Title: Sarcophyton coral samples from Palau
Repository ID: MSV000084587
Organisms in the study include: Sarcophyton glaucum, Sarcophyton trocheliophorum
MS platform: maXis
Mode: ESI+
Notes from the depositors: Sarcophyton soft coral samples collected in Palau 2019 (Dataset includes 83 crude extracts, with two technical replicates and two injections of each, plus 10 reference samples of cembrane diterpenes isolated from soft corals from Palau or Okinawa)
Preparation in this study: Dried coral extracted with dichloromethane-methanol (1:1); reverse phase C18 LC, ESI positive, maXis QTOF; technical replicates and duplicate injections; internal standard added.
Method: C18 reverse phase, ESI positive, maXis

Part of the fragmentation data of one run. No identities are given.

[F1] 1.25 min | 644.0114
325.2028[88]|326.2059[14]|327.1817[16]|327.2194[57]|328.2223[14]|329.2237[6]|
339.1809[30]|340.1835[9]|341.1571[5]|341.1990[41]|342.2019[15]|343.2071[8]|
357.1836[5]|366.0811[5]|393.9620[5]|602.0248[32]|603.0440[5]|617.9789[5]|
622.0211[11]|644.0115[100]

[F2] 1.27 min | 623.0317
269.9227[4]|289.9313[6]|329.9490[4]|331.9436[9]|351.9514[7]|353.9467[4]|
373.9563[4]|393.9630[19]|395.9591[4]|413.9709[14]|415.9661[12]|455.9820[17]|
457.9801[6]|475.9899[21]|477.9853[32]|478.9830[4]|540.0035[88]|541.0060[10]|
558.0151[27]|623.0315[100]

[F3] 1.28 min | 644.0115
282.8971[5]|324.8705[5]|325.2041[69]|326.2094[11]|327.2184[39]|328.2214[12]|
329.1952[7]|329.2366[6]|339.1854[13]|340.0688[5]|340.1840[7]|341.1968[47]|
342.1969[6]|343.2151[9]|357.1852[4]|392.9886[4]|455.9962[5]|582.0191[5]|
602.0224[42]|603.0298[6]|622.0363[4]|644.0082[100]

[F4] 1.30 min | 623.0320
289.9316[5]|331.9430[10]|333.9388[4]|351.9503[7]|353.9466[4]|393.9639[20]|
413.9717[13]|415.9664[11]|455.9817[17]|457.9788[5]|475.9886[19]|477.9852[31]|
478.9841[4]|540.0040[85]|541.0062[9]|558.0151[28]|623.0320[100]

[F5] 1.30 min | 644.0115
300.9822[6]|323.1928[12]|324.1952[7]|325.2022[89]|326.2068[25]|327.1724[6]|
327.2183[74]|328.1873[6]|328.2272[11]|329.1974[7]|333.8532[6]|339.1848[20]|
340.1914[15]|341.1991[44]|342.2022[18]|343.2101[6]|351.9742[5]|357.1993[6]|
540.0099[5]|602.0244[38]|622.0253[6]|644.0106[100]

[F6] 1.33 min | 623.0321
289.9309[5]|290.9146[4]|331.9441[10]|351.9511[6]|353.9472[4]|393.9637[18]|
395.9597[4]|413.9717[12]|415.9655[11]|455.9832[16]|457.9775[5]|475.9895[18]|
477.9856[32]|540.0038[85]|541.0054[9]|558.0152[28]|559.0191[3]|623.0317[100]

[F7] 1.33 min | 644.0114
232.9013[4]|323.1890[10]|325.2024[90]|326.2025[26]|327.2186[29]|328.2221[9]|
331.9345[5]|339.1845[12]|341.1986[31]|342.2069[5]|343.2188[10]|463.9091[5]|
486.1533[4]|519.0002[4]|539.9982[8]|546.8466[4]|562.0136[4]|602.0199[50]|
603.0250[8]|617.9630[5]|622.0306[10]|644.0114[100]

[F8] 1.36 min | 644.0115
289.9716[4]|325.2018[80]|326.2112[19]|327.2187[41]|328.2211[14]|329.2328[4]|
331.9404[5]|339.1838[15]|341.1982[43]|342.2004[11]|343.2132[9]|357.1920[5]|
447.6790[4]|508.8749[5]|518.0132[6]|539.9994[10]|562.0022[6]|582.0193[5]|
602.0199[41]|603.0248[12]|622.0408[10]|644.0113[100]

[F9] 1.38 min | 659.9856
325.2011[6]|327.2166[6]|339.1826[20]|340.1885[14]|341.1989[100]|342.2023[36]|
343.2143[26]|344.2160[6]|345.2266[8]|355.1834[7]|357.1948[17]|359.2046[14]|
418.9483[5]|507.2704[6]|602.0209[21]|622.0226[9]

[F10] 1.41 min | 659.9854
99.9556[4]|268.0665[4]|296.9819[4]|326.2038[6]|327.2231[5]|339.1818[18]|
340.1873[8]|341.1975[100]|342.2033[25]|343.2113[18]|344.2167[7]|345.2361[6]|
355.1783[19]|357.1915[12]|358.2035[10]|361.2241[5]|362.2402[4]|488.8022[4]|
602.0269[10]|603.0341[5]|622.0303[13]

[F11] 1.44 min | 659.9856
194.9129[4]|224.9213[4]|325.2050[6]|339.1802[16]|340.1869[7]|341.1559[5]|
341.2000[100]|342.2026[31]|343.1406[5]|343.1804[4]|343.2158[18]|344.2177[9]|
345.2220[5]|355.1789[9]|355.2153[15]|357.1959[15]|358.2043[4]|359.2069[7]|
361.2213[5]|602.0217[12]|622.0262[5]

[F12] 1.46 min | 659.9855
262.9062[4]|325.2015[4]|326.2086[4]|339.1844[21]|340.1823[6]|341.1969[100]|
342.2033[26]|343.2095[19]|344.1828[4]|344.2230[14]|344.8685[3]|345.2321[9]|
355.1815[9]|355.2161[7]|357.1960[18]|358.1899[7]|602.0229[15]|622.0198[9]

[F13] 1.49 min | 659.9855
325.2025[13]|327.2211[5]|339.1807[15]|340.1840[6]|341.1996[100]|342.2015[23]|
343.1737[10]|343.2142[19]|344.2187[13]|344.9784[3]|345.2258[13]|355.1794[6]|
355.2144[8]|356.2149[6]|357.1902[17]|358.2028[5]|359.2087[6]|448.7841[4]|
488.8311[4]|591.7852[4]|602.0316[7]|622.0241[4]

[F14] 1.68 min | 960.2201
325.2067[3]|339.1832[56]|340.1892[9]|341.1981[74]|342.2039[17]|343.2076[5]|
357.1946[11]|644.0094[100]|645.0123[14]|646.0258[3]

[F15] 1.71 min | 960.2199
325.2009[4]|339.1841[64]|340.1885[12]|341.1990[77]|342.2039[18]|343.2139[7]|
357.1947[14]|358.2068[3]|622.0283[5]|644.0101[100]|645.0154[16]|646.0250[3]

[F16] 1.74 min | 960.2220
336.0761[4]|339.1836[63]|340.1852[13]|341.1986[79]|342.2052[13]|343.2132[7]|
344.2160[2]|357.1961[10]|622.0209[4]|644.0104[100]|645.0161[12]|646.0168[4]

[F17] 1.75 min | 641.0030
323.1890[11]|324.1900[6]|325.2031[100]|326.2102[13]|327.1779[8]|327.2169[30]|
339.1823[20]|341.1992[41]|342.2014[9]|462.7876[3]|582.0066[4]|602.0262[33]|
603.0206[9]|622.0209[4]

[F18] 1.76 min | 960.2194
325.2026[4]|339.1820[54]|340.1864[9]|341.1993[79]|342.2024[14]|343.2120[5]|
357.1937[8]|644.0121[100]|645.0132[12]

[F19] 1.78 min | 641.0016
323.1385[6]|323.1886[39]|325.2034[100]|326.2029[18]|327.2189[35]|328.2202[12]|
339.1855[32]|340.1844[11]|341.1990[46]|342.2000[11]|343.1708[4]|354.8762[5]|
357.1946[7]|393.9664[6]|540.0002[4]|542.0125[5]|602.0219[56]|603.0202[12]|
622.0259[14]|640.9992[8]

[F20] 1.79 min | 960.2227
325.2035[2]|336.0697[2]|337.1708[3]|339.1831[86]|340.1860[21]|341.1987[87]|
342.2036[27]|343.2063[8]|345.2263[2]|357.1950[12]|359.2086[4]|380.2102[2]|
622.0269[6]|644.0109[100]|645.0079[13]|646.0203[2]

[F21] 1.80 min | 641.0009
323.1855[13]|324.1898[9]|325.2033[100]|326.2071[29]|327.1777[3]|327.2230[32]|
328.2183[5]|339.1822[19]|340.1833[4]|341.2017[41]|346.9266[4]|357.1994[7]|
358.1905[4]|387.1713[5]|405.9900[4]|434.8583[5]|540.0129[4]|602.0198[41]|
603.0248[12]|622.0278[6]|641.0065[7]

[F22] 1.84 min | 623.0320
269.9237[5]|289.9310[7]|290.9144[5]|329.9504[4]|331.9439[9]|333.9398[4]|
351.9511[8]|373.9571[4]|393.9636[20]|413.9705[13]|415.9666[12]|455.9831[13]|
457.9798[5]|475.9905[19]|477.9854[32]|478.9856[4]|540.0038[85]|541.0071[10]|
558.0150[29]|623.0317[100]

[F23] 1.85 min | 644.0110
323.1917[4]|325.2026[66]|326.2068[16]|327.1812[11]|327.2188[45]|328.2162[7]|
329.1071[5]|329.1646[4]|329.2046[4]|339.1820[15]|340.1930[5]|341.1969[23]|
342.2014[14]|343.2132[15]|560.8071[4]|602.0203[27]|622.0355[7]|644.0093[100]

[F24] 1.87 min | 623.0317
269.9230[4]|287.9338[4]|289.9305[5]|291.9267[4]|331.9430[9]|351.9512[7]|
353.9455[4]|393.9630[17]|395.9591[4]|413.9704[13]|415.9659[11]|455.9825[14]|
457.9781[5]|475.9893[17]|477.9855[31]|478.9815[3]|540.0038[83]|541.0062[10]|
558.0145[27]|623.0313[100]

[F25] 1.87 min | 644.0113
298.9847[4]|323.1880[4]|325.1521[8]|325.2043[100]|326.2087[22]|327.1793[12]|
327.2173[48]|328.2240[10]|339.1834[11]|341.1994[35]|342.2006[9]|343.2177[10]|
344.2126[7]|357.2018[6]|359.2162[6]|373.0458[5]|455.9743[8]|582.0115[8]|
602.0211[41]|603.0247[4]|622.0364[8]|644.0085[94]

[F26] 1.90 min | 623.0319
269.9228[4]|287.9343[3]|289.9304[6]|290.9146[5]|329.9476[4]|331.9427[10]|
333.9396[4]|351.9514[6]|373.9559[4]|393.9635[19]|413.9706[12]|415.9661[12]|
455.9832[17]|457.9789[5]|475.9902[19]|477.9857[31]|478.9851[3]|540.0040[86]|
541.0060[9]|558.0159[29]|623.0319[100]

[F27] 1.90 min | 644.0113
289.9466[5]|309.2149[7]|323.1855[7]|325.2026[92]|326.2033[29]|327.2173[72]|
328.2199[22]|329.1266[7]|339.1819[24]|340.1875[12]|341.2015[62]|342.2049[13]|
345.2264[5]|357.2012[6]|455.9876[13]|540.0054[6]|542.0002[6]|602.0211[53]|
603.0349[10]|617.9575[8]|622.0374[9]|644.0120[100]

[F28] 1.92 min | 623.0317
269.9230[4]|289.9306[6]|331.9437[10]|351.9516[7]|353.9485[4]|393.9637[18]|
413.9703[11]|415.9667[11]|455.9834[15]|457.9791[4]|475.9903[19]|477.9847[27]|
540.0040[83]|541.0079[9]|558.0151[26]|623.0316[100]

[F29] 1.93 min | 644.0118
323.1910[9]|325.2049[84]|326.2055[17]|327.1443[6]|327.1818[10]|327.2184[48]|
328.2187[9]|329.9453[5]|339.1847[17]|340.1870[8]|341.1987[45]|342.2006[16]|
343.2134[11]|415.9615[6]|466.8074[5]|518.0068[6]|582.0074[9]|601.9694[6]|
602.0209[40]|603.0209[8]|622.0276[14]|644.0128[100]

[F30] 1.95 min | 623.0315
269.9234[4]|289.9312[6]|291.9268[4]|331.9434[12]|333.9398[4]|351.9513[8]|
353.9464[5]|373.9573[4]|393.9635[21]|395.9614[5]|413.9703[14]|415.9668[12]|
455.9830[19]|457.9777[6]|475.9892[21]|477.9857[34]|478.9843[4]|540.0043[89]|
541.0081[10]|558.0150[28]|559.0163[4]|623.0315[100]

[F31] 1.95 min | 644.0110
203.1244[6]|323.1781[10]|325.2035[97]|326.0911[13]|326.2097[41]|327.1818[8]|
327.2185[67]|328.2220[11]|338.8867[5]|339.1861[12]|341.1999[44]|342.2070[8]|
357.1957[6]|526.5978[6]|534.0079[5]|602.0212[49]|603.0308[17]|644.0085[100]

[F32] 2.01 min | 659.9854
325.2037[5]|339.1822[17]|340.1863[6]|341.1974[100]|342.2017[30]|343.2110[22]|
344.2141[9]|345.2305[9]|355.1790[11]|355.2114[5]|357.1938[15]|359.2102[8]|
370.8654[4]|498.1321[4]|562.0491[3]|566.4090[3]|602.0201[12]|622.0247[7]

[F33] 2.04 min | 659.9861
297.2115[3]|324.1903[4]|325.2001[8]|327.2171[3]|339.1855[16]|340.1876[3]|
341.1994[100]|342.2047[23]|343.1737[12]|343.2130[19]|344.2266[6]|345.1894[5]|
345.2321[15]|355.1779[5]|357.1914[15]|358.1945[7]|511.3659[3]|540.0155[3]|
602.0221[10]|622.0391[7]|641.0021[4]

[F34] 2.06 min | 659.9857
206.9127[4]|325.2075[8]|339.1820[28]|340.1049[7]|340.1847[9]|341.1988[100]|
342.2036[21]|343.1765[8]|343.2122[32]|344.2198[5]|345.2252[14]|355.1779[15]|
355.2167[8]|356.1856[4]|357.1981[11]|359.2077[4]|446.0180[4]|471.4279[4]|
492.8347[5]|602.0192[17]|603.0214[5]|622.0286[15]

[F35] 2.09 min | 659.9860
252.9641[3]|325.2016[10]|326.2043[4]|339.1822[18]|340.1819[7]|341.1994[100]|
342.2039[31]|343.2138[39]|344.2191[10]|345.2292[7]|346.8729[4]|354.1685[3]|
355.1785[5]|356.1844[3]|357.1883[9]|358.2016[4]|359.2098[7]|386.8649[3]|
494.8595[3]|602.0257[8]|622.0256[13]

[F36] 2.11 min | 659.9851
323.1394[5]|325.2113[3]|327.2208[6]|331.0938[3]|339.1794[14]|340.1852[7]|
341.1987[100]|342.2034[20]|343.2132[25]|345.2015[3]|355.1830[7]|355.2183[7]|
356.1802[5]|356.2187[4]|357.1936[17]|358.1914[4]|359.2063[9]|360.2152[4]|
392.8566[3]|453.7928[3]|602.0179[12]|622.0422[5]

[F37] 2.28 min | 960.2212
338.0921[5]|339.1837[64]|340.1868[17]|341.1985[88]|342.2030[18]|343.2128[7]|
357.1939[10]|358.1976[3]|483.7424[3]|644.0092[100]|645.0148[19]|646.0078[5]

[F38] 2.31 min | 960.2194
226.9315[2]|337.1650[5]|339.1835[47]|340.1879[21]|341.1982[74]|342.2011[14]|
343.1703[2]|343.2156[8]|357.1955[7]|358.1951[2]|622.0231[3]|644.0120[100]|
645.0138[15]

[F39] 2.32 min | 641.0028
217.0036[5]|323.1888[16]|324.1905[4]|325.2025[100]|326.2070[26]|327.1788[6]|
327.2204[38]|328.2197[4]|337.1680[8]|339.1826[37]|340.1845[5]|341.1532[3]|
341.1962[34]|342.1972[3]|343.2079[7]|357.1999[12]|502.8043[4]|541.7611[3]|
602.0192[39]|603.0315[9]|622.0258[6]|641.0096[9]

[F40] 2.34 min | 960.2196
325.2048[4]|338.0939[3]|339.1834[48]|340.1865[21]|341.1988[83]|342.2032[20]|
343.2131[4]|357.1949[7]|358.1943[2]|644.0101[100]|645.0201[14]|646.0117[5]

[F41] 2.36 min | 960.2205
338.0889[3]|339.1413[2]|339.1838[53]|340.1871[13]|341.1988[79]|342.2030[8]|
343.2132[8]|357.1969[7]|359.2100[2]|622.0268[4]|644.0114[100]|645.0121[12]|
646.0223[3]

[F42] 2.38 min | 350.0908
91.0217[11]|95.0169[5]|107.0568[5]|109.0703[6]|119.0577[8]|121.0394[6]|
147.0931[6]|154.9516[5]|159.0588[5]|159.0953[7]|167.9800[4]|173.1072[5]|
191.9417[5]|211.1322[6]|216.9530[4]|229.9026[7]|247.9162[16]|297.6759[5]|
311.9355[8]|313.9263[5]|350.0910[100]

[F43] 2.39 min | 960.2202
325.1978[3]|337.1723[5]|339.1830[67]|340.1884[20]|341.1999[92]|342.2024[16]|
343.1786[2]|343.2115[6]|345.2328[2]|357.1943[13]|622.0281[3]|644.0094[100]|
645.0172[16]|646.0197[2]

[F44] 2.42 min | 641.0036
323.1878[15]|324.1981[6]|325.2030[100]|326.2062[18]|327.1789[5]|327.2180[28]|
337.1665[6]|339.1826[24]|341.1996[39]|342.2014[6]|343.2147[8]|476.8559[4]|
602.0192[46]|622.0254[6]

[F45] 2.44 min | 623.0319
269.9237[4]|287.9331[4]|289.9301[7]|291.9271[4]|329.9481[4]|331.9438[11]|
333.9383[4]|351.9512[8]|353.9467[5]|393.9631[20]|395.9607[5]|413.9705[13]|
415.9669[12]|455.9827[18]|457.9774[6]|475.9903[20]|477.9856[34]|478.9868[4]|
540.0043[87]|541.0068[10]|558.0146[30]|623.0319[100]

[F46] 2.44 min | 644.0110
325.2039[87]|326.2083[33]|327.2194[77]|328.2291[9]|329.2276[7]|339.1103[6]|
339.1813[31]|341.1974[60]|342.2014[25]|343.2150[7]|355.1547[7]|359.2040[5]|
408.8743[5]|482.4362[6]|514.8442[6]|582.0092[12]|602.0229[68]|603.0202[13]|
622.0438[7]|644.0118[100]

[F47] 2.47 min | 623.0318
269.9230[4]|289.9303[5]|329.9475[4]|331.9442[11]|351.9508[8]|393.9633[20]|
413.9710[12]|415.9671[12]|455.9824[17]|457.9780[6]|475.9899[19]|477.9852[34]|
478.9817[4]|540.0041[84]|541.0058[11]|558.0149[28]|623.0317[100]

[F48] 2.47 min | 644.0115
288.9682[5]|323.1809[6]|325.1620[6]|325.2050[88]|326.2057[23]|327.2180[44]|
328.2283[6]|329.2354[8]|339.1823[18]|340.1846[6]|341.1992[60]|342.1997[21]|
343.2098[8]|352.9416[5]|455.9853[5]|467.1093[5]|499.7454[5]|501.8420[6]|
517.9996[7]|602.0184[58]|603.0202[21]|644.0091[100]

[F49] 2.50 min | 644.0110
315.1432[6]|323.1880[10]|324.8785[5]|325.2032[100]|326.2073[22]|327.1807[7]|
327.2211[43]|328.2177[11]|339.1815[21]|341.1981[51]|342.1913[10]|345.2382[5]|
391.1725[5]|540.0019[8]|582.0181[6]|601.9414[7]|602.0189[47]|603.0240[16]|
609.1885[5]|622.0251[13]|639.9666[5]|644.0110[89]

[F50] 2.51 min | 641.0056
323.1871[21]|324.1890[7]|325.1441[9]|325.2041[100]|326.2072[22]|327.1626[5]|
327.2209[39]|328.2204[5]|339.1845[30]|341.1973[47]|342.2203[4]|343.2115[9]|
428.8769[4]|522.0137[4]|522.8048[5]|549.0056[4]|602.0219[36]|603.0191[4]|
622.0227[10]

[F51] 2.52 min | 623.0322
289.9317[6]|331.9434[9]|351.9519[6]|353.9469[4]|393.9634[18]|413.9698[10]|
415.9658[10]|455.9828[16]|457.9787[5]|475.9899[17]|477.9854[30]|478.9841[4]|
540.0036[85]|541.0052[9]|558.0151[28]|623.0316[100]

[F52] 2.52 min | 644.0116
158.9410[5]|323.1872[11]|325.2036[100]|326.2053[21]|327.2207[41]|328.2257[9]|
339.1815[25]|340.1794[6]|341.1983[25]|342.1983[11]|343.1813[5]|343.2129[7]|
350.0912[5]|357.1925[9]|521.9980[7]|544.8194[6]|582.0173[5]|602.0203[38]|
603.0222[6]|622.0303[8]|644.0080[96]

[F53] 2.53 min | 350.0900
100.9423[5]|135.0508[7]|145.0736[5]|161.0723[5]|162.8975[6]|173.1110[5]|
188.8965[5]|205.0991[6]|210.8975[8]|226.9551[5]|247.9201[6]|260.8857[5]|
275.1457[6]|285.9344[5]|310.9156[5]|311.9397[6]|313.9313[5]|332.9494[6]|
350.0904[100]

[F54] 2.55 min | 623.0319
269.9234[4]|287.9352[4]|289.9301[6]|291.9265[4]|331.9430[10]|333.9401[4]|
351.9507[9]|353.9465[4]|373.9547[4]|393.9632[20]|395.9590[4]|413.9710[12]|
415.9665[13]|455.9824[18]|457.9784[6]|475.9899[20]|477.9853[34]|478.9859[4]|
540.0040[89]|541.0063[10]|558.0157[31]|623.0317[100]

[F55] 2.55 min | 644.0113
325.2029[100]|326.2053[21]|327.2157[75]|328.2184[13]|329.2319[5]|339.1866[18]|
341.1989[35]|342.2018[13]|343.2128[12]|345.2324[5]|350.0895[9]|351.1002[7]|
478.8192[6]|494.0388[8]|505.0341[5]|539.9929[6]|569.7573[5]|582.0152[8]|
602.0234[55]|603.0289[11]|622.0270[12]|644.0110[75]

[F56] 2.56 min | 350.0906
110.0072[4]|119.0589[6]|133.0751[7]|137.0341[4]|164.0056[4]|167.0496[6]|
169.0813[4]|177.0728[5]|181.0793[4]|201.0710[4]|228.8906[4]|247.9215[8]|
251.9604[4]|297.9773[6]|311.9382[5]|334.0994[4]|350.0908[100]

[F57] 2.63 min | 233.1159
91.0226[43]|105.0401[28]|115.0250[13]|117.0416[26]|129.0429[21]|141.0446[10]|
155.0616[29]|178.0560[36]|179.0634[13]|190.0580[15]|191.0655[74]|192.0713[18]|
202.0598[16]|203.0660[78]|204.0734[61]|205.0812[51]|215.0680[8]|216.0753[8]|
217.0831[41]|218.0908[100]|219.0939[10]|233.1155[75]

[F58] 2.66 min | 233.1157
91.0223[38]|105.0404[19]|115.0257[14]|117.0418[29]|129.0426[14]|141.0440[11]|
153.0460[7]|155.0618[21]|178.0564[30]|179.0630[10]|190.0571[14]|191.0652[68]|
192.0717[19]|202.0590[11]|203.0667[71]|204.0737[55]|205.0817[46]|216.0736[8]|
217.0835[36]|218.0910[100]|219.0940[11]|233.1160[59]

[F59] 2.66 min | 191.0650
91.0216[2]|115.0254[5]|152.0396[2]|165.0469[36]|166.0511[4]|176.0410[2]|
178.0559[5]|189.0498[53]|191.0652[100]

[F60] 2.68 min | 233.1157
91.0223[35]|105.0399[24]|115.0251[11]|117.0415[28]|129.0429[14]|141.0436[11]|
155.0617[22]|178.0567[29]|179.0639[8]|190.0579[15]|191.0655[73]|192.0712[19]|
202.0593[11]|203.0667[74]|204.0739[60]|205.0818[48]|215.0679[8]|216.0747[9]|
217.0832[36]|218.0911[100]|219.0950[12]|233.1156[52]

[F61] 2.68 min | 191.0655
115.0263[2]|152.0370[2]|164.0423[1]|165.0475[21]|166.0513[3]|168.0375[1]|
176.0391[1]|178.0565[4]|189.0495[45]|191.0654[100]

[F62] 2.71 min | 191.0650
152.0370[5]|163.0302[2]|165.0471[26]|166.0522[3]|178.0570[7]|189.0495[60]|
191.0655[100]

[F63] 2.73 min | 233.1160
91.0218[39]|105.0399[19]|115.0257[15]|117.0417[26]|129.0430[12]|141.0444[13]|
155.0615[27]|178.0571[24]|179.0629[12]|190.0569[19]|191.0644[67]|192.0713[19]|
202.0591[11]|203.0670[84]|204.0728[68]|205.0815[44]|215.0661[10]|216.0733[8]|
217.0824[38]|218.0915[100]|219.0957[12]|233.1156[59]
